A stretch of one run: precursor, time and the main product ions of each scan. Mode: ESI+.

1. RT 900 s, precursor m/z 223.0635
mz,intensity
56.9655,14
100.9915,7
131.0014,52
149.0121,100
155.9841,5
167.0224,27
172.0276,6

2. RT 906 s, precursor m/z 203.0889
mz,intensity
51.0240,4
99.9643,5
124.0076,5
171.0553,100
203.0869,71

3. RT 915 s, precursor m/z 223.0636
mz,intensity
56.9653,16
73.0472,6
91.0572,6
131.0015,40
149.0121,100
150.0605,6
164.9208,7
167.0221,22
172.0280,6
209.0108,8

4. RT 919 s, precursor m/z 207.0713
mz,intensity
103.0244,11
115.9641,12
133.0345,100
151.0448,26
159.0500,51
164.9840,12
171.0502,10
177.0607,23
189.0605,9
207.0712,86

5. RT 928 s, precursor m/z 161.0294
mz,intensity
85.0141,7
103.0242,20
115.0242,6
121.0349,8
131.0189,5
133.0346,100
133.0644,23
151.0451,42
156.0510,5
161.0294,66

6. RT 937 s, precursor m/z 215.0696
mz,intensity
60.8856,3
74.0969,12
83.0862,5
97.1017,5
197.1285,7
215.0695,100

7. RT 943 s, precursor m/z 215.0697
mz,intensity
72.9963,5
74.0970,13
125.0969,7
197.1283,12
215.0695,100

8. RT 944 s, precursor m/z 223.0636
mz,intensity
56.9653,18
91.0577,5
100.9913,6
112.9909,8
131.0016,48
149.0121,100
167.0226,25
172.0278,7
207.0322,5
209.0117,5

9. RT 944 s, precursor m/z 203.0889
mz,intensity
171.0551,100
203.0883,97

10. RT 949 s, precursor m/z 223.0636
mz,intensity
56.9655,13
73.0475,6
100.9914,6
112.9917,6
131.0015,45
149.0122,100
167.0226,23
172.0279,5
209.0120,4
223.0664,7

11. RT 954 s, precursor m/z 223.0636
mz,intensity
56.9656,18
73.0474,6
91.0576,6
100.9911,6
131.0017,49
149.0121,100
167.0223,21
172.0284,8
209.0106,8
223.0664,5

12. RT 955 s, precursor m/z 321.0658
mz,intensity
142.9824,5
149.0119,4
154.9818,21
168.9971,6
172.9931,6
180.9975,9
199.0081,43
211.0082,21
222.1689,6
229.0186,100

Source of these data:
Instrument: Q Exactive HF
Preparation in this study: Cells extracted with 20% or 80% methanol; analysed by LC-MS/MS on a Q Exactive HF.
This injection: extract: 20% methanol; medium: BG11; run type: medium control
Study: Non-targeted metabolomics of Escherichia coli and Synechococcus elongatus cell extract WT and deltacutA mutant
